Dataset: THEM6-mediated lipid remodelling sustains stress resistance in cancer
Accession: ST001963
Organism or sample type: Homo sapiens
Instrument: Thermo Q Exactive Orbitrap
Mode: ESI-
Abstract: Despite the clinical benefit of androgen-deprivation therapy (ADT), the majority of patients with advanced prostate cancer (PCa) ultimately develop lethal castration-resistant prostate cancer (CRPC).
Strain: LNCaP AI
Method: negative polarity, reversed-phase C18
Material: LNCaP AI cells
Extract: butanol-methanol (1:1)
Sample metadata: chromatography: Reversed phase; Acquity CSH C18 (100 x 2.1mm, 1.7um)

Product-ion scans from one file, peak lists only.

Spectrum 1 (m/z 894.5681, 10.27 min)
[333.281,100]
[283.265,28]
[796.589,25]
[480.310,7]
[575.583,2]
[872.105,2]

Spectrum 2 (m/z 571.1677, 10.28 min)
[473.190,100]
[474.194,5]
[318.879,4]
[418.785,3]
[491.201,3]
[546.368,3]
[78.959,3]
[436.798,2]
[256.803,2]
[124.946,2]
[348.924,2]
[327.739,2]
[472.324,2]
[90.987,2]
[255.227,2]

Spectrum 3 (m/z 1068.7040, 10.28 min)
[96.970,100]
[78.959,47]
[113.867,3]
[164.064,3]
[218.897,3]
[198.871,3]
[218.756,3]

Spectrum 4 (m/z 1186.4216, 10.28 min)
[281.250,100]
[216.930,94]
[728.568,75]
[1108.398,60]
[198.919,56]
[523.865,54]
[702.918,51]
[795.129,47]
[382.874,47]
[438.829,46]
[675.868,45]
[96.970,38]
[93.119,37]

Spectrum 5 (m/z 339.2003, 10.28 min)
[339.201,100]
[302.871,2]
[182.839,2]
[328.314,2]
[77.948,2]
[54.045,2]

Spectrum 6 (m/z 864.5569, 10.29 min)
[319.265,100]
[305.251,28]
[766.587,27]
[281.249,25]
[118.920,14]
[614.962,13]
[410.326,13]
[123.058,12]
[201.019,12]
[168.864,12]
[224.831,11]
[96.906,11]
[86.996,11]
[193.934,11]
[62.886,11]
[79.902,11]

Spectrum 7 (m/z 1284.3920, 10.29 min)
[300.864,100]
[216.928,76]
[281.250,75]
[728.569,69]
[438.839,67]
[316.343,64]
[923.316,60]
[152.995,59]
[414.392,58]
[96.970,56]
[969.853,56]
[216.989,56]
[949.964,54]
[560.069,52]
[104.969,52]
[101.880,50]

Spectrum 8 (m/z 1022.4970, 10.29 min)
[96.969,100]
[194.947,91]
[728.557,77]
[281.249,63]
[757.965,47]
[657.756,46]
[389.391,45]
[634.240,45]
[496.516,44]
[605.779,43]
[206.161,42]
[74.063,39]
[72.903,37]

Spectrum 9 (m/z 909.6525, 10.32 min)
[96.970,100]
[78.959,31]
[797.654,14]
[168.044,4]
[893.983,2]

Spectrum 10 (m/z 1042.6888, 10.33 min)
[96.970,100]
[78.959,45]
[730.783,3]
[500.880,3]
[563.391,3]
[272.977,3]
[148.892,2]
[90.918,2]
[84.883,2]

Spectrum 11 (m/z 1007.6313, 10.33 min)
[96.970,100]
[78.959,31]
[797.657,21]
[909.650,16]
[176.936,7]
[194.947,3]
[847.860,2]
[652.265,2]
[965.517,2]

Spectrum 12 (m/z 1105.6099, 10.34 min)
[96.970,100]
[909.653,51]
[78.959,41]
[797.658,22]
[176.936,6]
[539.333,4]
[474.754,4]
[194.947,4]
[249.204,4]
[153.888,4]
